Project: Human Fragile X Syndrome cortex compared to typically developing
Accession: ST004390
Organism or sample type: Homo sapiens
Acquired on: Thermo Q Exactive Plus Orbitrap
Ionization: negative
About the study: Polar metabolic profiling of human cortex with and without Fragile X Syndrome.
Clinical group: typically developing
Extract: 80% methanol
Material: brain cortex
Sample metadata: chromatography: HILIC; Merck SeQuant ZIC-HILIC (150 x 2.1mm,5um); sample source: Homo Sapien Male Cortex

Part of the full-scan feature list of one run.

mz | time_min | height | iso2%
437.168 | 5.26 | 6.5e4 | -
467.046 | 5.26 | 5.6e4 | -
414.272 | 5.26 | 5.4e4 | -
357.178 | 5.26 | 4.8e4 | -
227.105 | 5.26 | 4.8e4 | -
242.220 | 5.26 | 4.8e4 | -
317.102 | 5.26 | 4.1e4 | -
115.019 | 5.29 | 4.1e5 | -
116.034 | 5.29 | 1.2e5 | -
372.189 | 5.29 | 1.0e5 | -
154.050 | 5.29 | 9.4e4 | -
330.039 | 5.29 | 7.1e4 | -
315.034 | 5.29 | 6.9e4 | -
246.008 | 5.29 | 5.6e4 | -
286.141 | 5.29 | 4.8e4 | -
236.008 | 5.29 | 4.5e4 | -
563.102 | 5.29 | 4.3e4 | -
424.134 | 5.29 | 5.0e4 | -
189.064 | 5.31 | 4.1e5 | -
187.032 | 5.31 | 3.0e5 | -
245.133 | 5.31 | 2.8e5 | -
258.079 | 5.31 | 2.3e5 | -
223.028 | 5.31 | 2.3e5 | -
75.007 | 5.31 | 1.3e5 | -
130.095 | 5.31 | 1.1e5 | -
96.968 | 5.31 | 8.3e4 | -
238.091 | 5.31 | 8.2e4 | -
361.125 | 5.31 | 7.0e4 | -
388.184 | 5.31 | 6.4e4 | -
288.095 | 5.31 | 5.3e4 | -
268.130 | 5.31 | 5.2e4 | -
91.029 | 5.33 | 3.0e5 | -
328.040 | 5.33 | 1.7e5 | -
117.018 | 5.33 | 1.1e5 | -
130.076 | 5.33 | 1.0e5 | -
308.162 | 5.33 | 7.9e4 | -
686.143 | 5.33 | 7.7e4 | -
429.181 | 5.33 | 5.5e4 | -
375.104 | 5.34 | 5.8e4 | -
213.008 | 5.36 | 2.8e5 | -
225.099 | 5.36 | 1.8e5 | -
262.087 | 5.36 | 1.6e5 | -
311.026 | 5.36 | 1.5e5 | -
310.030 | 5.36 | 1.2e5 | -
263.023 | 5.36 | 1.1e5 | -
135.014 | 5.36 | 1.0e5 | -
237.005 | 5.36 | 8.5e4 | -
324.093 | 5.36 | 8.3e4 | -
257.083 | 5.36 | 7.9e4 | -
402.199 | 5.36 | 7.3e4 | -
252.965 | 5.36 | 6.1e4 | -
245.127 | 5.36 | 5.0e4 | -
504.140 | 5.36 | 4.5e4 | -
287.990 | 5.38 | 3.5e5 | -
131.083 | 5.38 | 1.9e5 | -
289.986 | 5.38 | 1.4e5 | -
211.008 | 5.38 | 1.4e5 | -
164.082 | 5.38 | 1.1e5 | -
187.124 | 5.38 | 9.9e4 | -
191.049 | 5.38 | 9.1e4 | -
309.174 | 5.38 | 6.2e4 | -
438.211 | 5.38 | 5.7e4 | -
362.139 | 5.38 | 5.6e4 | -
366.963 | 5.38 | 5.5e4 | -
285.270 | 5.38 | 5.3e4 | -
300.125 | 5.40 | 1.3e5 | -
187.070 | 5.40 | 1.3e5 | -
345.111 | 5.40 | 7.7e4 | -
272.980 | 5.40 | 7.1e4 | -
348.953 | 5.40 | 6.2e4 | -
314.982 | 5.40 | 5.0e4 | -
221.154 | 5.40 | 4.7e4 | -
349.077 | 5.40 | 4.5e4 | -
130.092 | 5.43 | 2.4e5 | -
226.083 | 5.43 | 2.4e5 | -
425.094 | 5.43 | 2.2e5 | -
272.972 | 5.43 | 1.8e5 | -
318.130 | 5.43 | 1.2e5 | -
130.134 | 5.43 | 1.1e5 | -
132.093 | 5.43 | 1.0e5 | -
294.994 | 5.43 | 9.0e4 | -
235.121 | 5.43 | 7.6e4 | -
235.039 | 5.43 | 7.4e4 | -
288.108 | 5.43 | 7.3e4 | -
459.191 | 5.43 | 6.6e4 | -
317.064 | 5.43 | 6.4e4 | -
257.089 | 5.43 | 6.2e4 | -
398.204 | 5.43 | 5.9e4 | -
365.051 | 5.43 | 5.8e4 | -
583.114 | 5.43 | 5.6e4 | -
460.083 | 5.43 | 5.5e4 | -
246.081 | 5.43 | 5.4e4 | -
276.018 | 5.43 | 5.0e4 | -
413.204 | 5.43 | 4.9e4 | -
342.111 | 5.43 | 4.8e4 | -
288.041 | 5.43 | 4.3e4 | -
205.065 | 5.45 | 3.3e5 | -
192.001 | 5.45 | 2.5e5 | -
271.975 | 5.45 | 2.2e5 | -
172.061 | 5.45 | 2.1e5 | -
315.101 | 5.45 | 2.0e5 | -
107.049 | 5.45 | 1.4e5 | -
226.968 | 5.45 | 1.4e5 | -
261.067 | 5.45 | 9.1e4 | -
231.049 | 5.45 | 8.8e4 | -
314.104 | 5.45 | 7.5e4 | -
326.082 | 5.45 | 6.7e4 | -
361.173 | 5.45 | 6.4e4 | -
348.057 | 5.45 | 5.9e4 | -
245.083 | 5.45 | 5.5e4 | -
358.173 | 5.45 | 4.9e4 | -
267.110 | 5.45 | 4.9e4 | -
355.107 | 5.45 | 4.3e4 | -
248.080 | 5.45 | 4.2e4 | -
364.095 | 5.47 | 2.3e5 | -
286.056 | 5.47 | 1.6e5 | -
322.041 | 5.47 | 1.4e5 | -
72.992 | 5.47 | 1.0e5 | -
194.045 | 5.47 | 9.8e4 | -
290.983 | 5.47 | 8.3e4 | -
244.094 | 5.47 | 7.6e4 | -
245.047 | 5.47 | 5.5e4 | -
251.969 | 5.47 | 4.8e4 | -
411.127 | 5.47 | 4.3e4 | -
201.057 | 5.50 | 4.1e5 | -
188.048 | 5.50 | 3.3e5 | -
121.028 | 5.50 | 3.2e5 | -
114.023 | 5.50 | 2.0e5 | -
148.990 | 5.50 | 1.9e5 | -
925.718 | 5.50 | 1.4e5 | -
133.030 | 5.50 | 1.3e5 | -
372.105 | 5.50 | 1.1e5 | -
131.092 | 5.50 | 7.7e4 | -
274.074 | 5.50 | 6.6e4 | -
330.070 | 5.50 | 6.0e4 | -
319.030 | 5.50 | 5.2e4 | -
334.097 | 5.50 | 4.9e4 | -
270.079 | 5.50 | 4.8e4 | -
237.088 | 5.52 | 3.9e5 | -
132.056 | 5.52 | 2.4e5 | -
130.091 | 5.52 | 2.3e5 | -
151.039 | 5.52 | 2.0e5 | -
261.079 | 5.52 | 2.0e5 | -
232.087 | 5.52 | 1.9e5 | -
200.061 | 5.52 | 1.4e5 | -
130.102 | 5.52 | 9.0e4 | -
289.038 | 5.52 | 8.1e4 | -
84.044 | 5.52 | 7.4e4 | -
512.212 | 5.52 | 5.1e4 | -
107.035 | 5.54 | 4.6e5 | -
109.039 | 5.54 | 2.8e5 | -
83.024 | 5.54 | 2.3e5 | -
145.051 | 5.54 | 2.0e5 | -
461.079 | 5.54 | 1.6e5 | -
148.051 | 5.54 | 1.4e5 | -
171.067 | 5.54 | 1.4e5 | -
229.083 | 5.54 | 1.4e5 | -
932.500 | 5.54 | 1.1e5 | -
239.086 | 5.54 | 4.6e4 | -
73.028 | 5.57 | 2.0e5 | -
184.097 | 5.57 | 1.9e5 | -
91.021 | 5.57 | 1.3e5 | -
221.060 | 5.57 | 7.0e4 | -
462.221 | 5.57 | 5.2e4 | -
273.157 | 5.57 | 5.0e4 | -
435.173 | 5.57 | 4.2e4 | -
208.072 | 5.59 | 4.2e5 | -
130.038 | 5.59 | 1.9e5 | -
269.060 | 5.59 | 1.4e5 | -
135.065 | 5.59 | 9.7e4 | -
263.095 | 5.59 | 7.3e4 | -
112.984 | 5.59 | 7.3e4 | -
126.030 | 5.59 | 6.6e4 | -
471.185 | 5.59 | 5.6e4 | -
260.083 | 5.59 | 5.0e4 | -
216.056 | 5.59 | 4.9e4 | -
185.117 | 5.59 | 4.9e4 | -
305.030 | 5.59 | 4.3e4 | -
267.085 | 5.60 | 5.2e4 | -
246.067 | 5.62 | 4.0e5 | 30
129.018 | 5.62 | 3.0e5 | -
217.052 | 5.62 | 2.2e5 | -
94.037 | 5.62 | 1.1e5 | -
266.090 | 5.62 | 4.8e4 | -
182.027 | 5.64 | 2.9e5 | -
128.029 | 5.64 | 1.3e5 | -
231.118 | 5.64 | 1.1e5 | -
317.126 | 5.64 | 8.3e4 | -
117.054 | 5.64 | 8.1e4 | -
274.104 | 5.64 | 5.4e4 | -
151.006 | 5.66 | 9.8e4 | -
485.164 | 5.66 | 7.2e4 | -
130.134 | 5.66 | 6.1e4 | -
196.072 | 5.69 | 3.5e5 | -
130.082 | 5.69 | 1.5e5 | -
181.036 | 5.69 | 1.0e5 | -
175.062 | 5.69 | 8.7e4 | -
558.140 | 5.69 | 7.2e4 | -
161.045 | 5.69 | 5.3e4 | -
130.081 | 5.71 | 2.0e5 | -
917.480 | 5.71 | 1.1e5 | -
590.196 | 5.71 | 4.5e4 | -
557.137 | 5.71 | 3.0e5 | -
289.056 | 5.73 | 2.7e5 | -
307.084 | 5.73 | 2.0e5 | -
128.029 | 5.73 | 1.6e5 | -
309.119 | 5.73 | 1.5e5 | -
81.045 | 5.73 | 7.5e4 | -
96.008 | 5.73 | 5.7e4 | -
113.023 | 5.73 | 4.9e4 | -
130.076 | 5.73 | 4.6e4 | -
505.172 | 5.74 | 7.7e4 | -
130.091 | 5.76 | 1.8e5 | -
536.158 | 5.76 | 1.6e5 | -
107.043 | 5.76 | 8.8e4 | -
478.162 | 5.76 | 8.2e4 | -
130.094 | 5.76 | 8.1e4 | -
185.154 | 5.76 | 6.4e4 | -
248.097 | 5.76 | 6.1e4 | -
137.035 | 5.76 | 6.0e4 | -
718.028 | 5.76 | 5.2e4 | -
128.043 | 5.76 | 5.2e4 | -
127.075 | 5.76 | 4.8e4 | -
201.113 | 5.76 | 4.1e4 | -
396.116 | 5.76 | 4.4e5 | -
268.071 | 5.76 | 2.7e5 | -
425.112 | 5.78 | 2.1e5 | -
130.091 | 5.78 | 2.0e5 | -
128.039 | 5.78 | 1.9e5 | -
128.040 | 5.78 | 1.6e5 | -
169.017 | 5.78 | 1.4e5 | -
304.115 | 5.78 | 6.4e4 | -
257.078 | 5.78 | 5.7e4 | -
573.110 | 5.78 | 5.7e4 | -
82.040 | 5.78 | 5.6e4 | -
542.144 | 5.78 | 5.1e4 | -
290.059 | 5.78 | 4.9e4 | -
159.102 | 5.78 | 4.8e4 | -
162.957 | 5.78 | 4.7e4 | -
918.483 | 5.78 | 4.1e4 | -
237.091 | 5.79 | 3.0e5 | -
306.088 | 5.79 | 6.3e4 | -
308.045 | 5.79 | 4.9e4 | -
109.039 | 5.80 | 3.3e5 | -
322.114 | 5.80 | 2.7e5 | 7
145.051 | 5.80 | 2.6e5 | -
83.024 | 5.80 | 2.5e5 | -
418.098 | 5.80 | 2.0e5 | -
157.051 | 5.80 | 1.8e5 | -
91.029 | 5.80 | 1.7e5 | -
148.050 | 5.80 | 1.5e5 | -
171.067 | 5.80 | 1.4e5 | -
136.051 | 5.80 | 1.4e5 | -
147.066 | 5.80 | 9.4e4 | -
397.120 | 5.80 | 9.0e4 | -
280.079 | 5.80 | 8.7e4 | -
277.074 | 5.80 | 8.2e4 | -
189.077 | 5.80 | 8.0e4 | -
162.066 | 5.80 | 6.7e4 | -
124.050 | 5.80 | 6.5e4 | -
424.116 | 5.80 | 5.8e4 | -
175.115 | 5.80 | 5.1e4 | -
216.089 | 5.80 | 4.6e4 | -
213.089 | 5.80 | 4.4e4 | -
467.086 | 5.80 | 4.2e4 | -
543.141 | 5.83 | 1.9e5 | 10
150.016 | 5.83 | 1.2e5 | -
134.035 | 5.83 | 1.0e5 | -
139.050 | 5.83 | 8.1e4 | -
203.092 | 5.83 | 6.0e4 | -
185.117 | 5.83 | 5.5e4 | -
202.073 | 5.83 | 4.4e4 | -
213.012 | 5.83 | 4.3e4 | -
267.062 | 5.83 | 1.3e5 | -
89.021 | 5.85 | 3.6e5 | -
265.094 | 5.85 | 1.3e5 | -
357.089 | 5.85 | 1.2e5 | -
182.049 | 5.85 | 1.2e5 | -
165.076 | 5.85 | 7.8e4 | -
279.060 | 5.85 | 7.3e4 | -
324.073 | 5.85 | 6.9e4 | -
232.028 | 5.85 | 5.3e4 | -
212.104 | 5.85 | 4.3e4 | -
141.091 | 5.85 | 4.3e4 | -
245.078 | 5.88 | 4.3e5 | -
128.039 | 5.88 | 1.8e5 | -
100.039 | 5.88 | 1.5e5 | -
142.065 | 5.88 | 1.4e5 | -
129.031 | 5.88 | 1.2e5 | -
146.965 | 5.88 | 1.2e5 | -
89.014 | 5.88 | 1.0e5 | -
352.051 | 5.88 | 9.6e4 | -
302.000 | 5.88 | 5.6e4 | -
197.056 | 5.88 | 5.0e4 | -
513.159 | 5.88 | 4.8e4 | -
153.066 | 5.88 | 4.3e4 | -
426.116 | 5.88 | 4.2e4 | -
312.051 | 5.90 | 3.3e5 | -
155.009 | 5.90 | 9.2e4 | -
387.189 | 5.90 | 9.1e4 | -
203.092 | 5.90 | 8.8e4 | -
493.146 | 5.90 | 8.8e4 | -
345.142 | 5.90 | 8.4e4 | -
255.029 | 5.90 | 7.6e4 | -
276.018 | 5.90 | 7.1e4 | -
146.071 | 5.90 | 6.1e4 | -
213.186 | 5.90 | 5.6e4 | -
253.031 | 5.90 | 4.8e4 | -
205.088 | 5.90 | 4.7e4 | -
918.484 | 5.90 | 4.1e4 | -
246.109 | 5.90 | 6.4e4 | -
110.999 | 5.92 | 6.4e4 | -
93.008 | 5.92 | 6.1e4 | -
107.024 | 5.92 | 5.7e4 | -
290.136 | 5.92 | 5.7e4 | -
128.050 | 5.92 | 4.4e4 | -
460.115 | 5.93 | 2.0e5 | -
517.136 | 5.93 | 6.3e4 | -
302.052 | 5.95 | 3.8e5 | -
236.005 | 5.95 | 2.2e5 | -
256.094 | 5.95 | 2.1e5 | -
283.078 | 5.95 | 1.3e5 | -
229.048 | 5.95 | 1.2e5 | -
155.082 | 5.95 | 9.1e4 | -
319.078 | 5.95 | 8.7e4 | -
159.092 | 5.95 | 7.1e4 | -
412.111 | 5.95 | 6.6e4 | -
308.126 | 5.95 | 6.4e4 | -
342.167 | 5.95 | 6.1e4 | -
354.107 | 5.95 | 6.1e4 | -
260.104 | 5.95 | 6.0e4 | -
449.025 | 5.95 | 5.7e4 | -
356.183 | 5.95 | 4.6e4 | -
320.062 | 5.95 | 4.2e5 | -
349.126 | 5.95 | 1.3e5 | -
116.049 | 5.97 | 3.6e5 | -
185.056 | 5.97 | 3.1e5 | -
264.088 | 5.97 | 2.0e5 | -
141.066 | 5.97 | 5.7e4 | -
343.058 | 5.98 | 4.5e4 | -
283.069 | 6.00 | 1.1e5 | -
123.055 | 6.00 | 1.0e5 | -
429.154 | 6.00 | 7.2e4 | -
160.080 | 6.00 | 5.5e4 | -
388.173 | 6.00 | 5.4e4 | -
268.060 | 6.00 | 1.9e5 | -
187.072 | 6.02 | 3.5e5 | -
82.028 | 6.02 | 3.4e5 | -
177.033 | 6.02 | 2.8e5 | -
148.050 | 6.02 | 1.1e5 | -
131.035 | 6.02 | 7.2e4 | -
482.097 | 6.02 | 6.5e4 | -
204.079 | 6.02 | 6.3e4 | -
441.082 | 6.02 | 5.9e4 | -
321.065 | 6.02 | 5.8e4 | -
117.054 | 6.02 | 5.8e4 | -
74.992 | 6.02 | 5.4e4 | -
200.075 | 6.02 | 4.7e4 | -
442.097 | 6.02 | 6.7e4 | 10
225.064 | 6.04 | 1.9e5 | -
215.067 | 6.04 | 1.9e5 | -
111.008 | 6.04 | 1.5e5 | -
385.075 | 6.04 | 1.2e5 | 13
330.167 | 6.04 | 1.0e5 | -
143.045 | 6.04 | 8.2e4 | -
88.996 | 6.04 | 7.3e4 | -
365.999 | 6.04 | 6.1e4 | -
130.091 | 6.04 | 5.9e4 | -
330.997 | 6.04 | 5.8e4 | -
394.093 | 6.04 | 5.5e4 | -
213.078 | 6.04 | 5.0e4 | -
418.106 | 6.05 | 5.4e4 | -
414.127 | 6.07 | 5.0e4 | -
296.007 | 6.07 | 4.4e4 | -
336.058 | 6.07 | 3.8e5 | -
126.986 | 6.09 | 4.7e5 | -
82.028 | 6.09 | 4.0e5 | -
365.120 | 6.09 | 1.1e5 | -
96.976 | 6.09 | 7.5e4 | -
383.077 | 6.09 | 6.9e4 | -
407.057 | 6.09 | 6.6e4 | -
130.022 | 6.09 | 6.1e4 | -
154.061 | 6.09 | 5.4e4 | -
413.124 | 6.10 | 2.6e5 | -
349.058 | 6.10 | 9.3e4 | -
318.047 | 6.10 | 5.5e4 | -
74.023 | 6.12 | 2.4e5 | -
302.069 | 6.12 | 1.7e5 | -
99.007 | 6.12 | 1.7e5 | -
84.044 | 6.12 | 1.4e5 | -
375.054 | 6.12 | 9.0e4 | -
228.993 | 6.12 | 7.6e4 | -
112.987 | 6.12 | 5.2e4 | -
253.019 | 6.12 | 4.7e4 | -
301.073 | 6.12 | 4.3e4 | -
98.035 | 6.12 | 4.2e4 | -
116.034 | 6.14 | 3.0e5 | -
338.073 | 6.14 | 2.0e5 | -
98.023 | 6.14 | 1.8e5 | -
89.020 | 6.14 | 1.7e5 | -
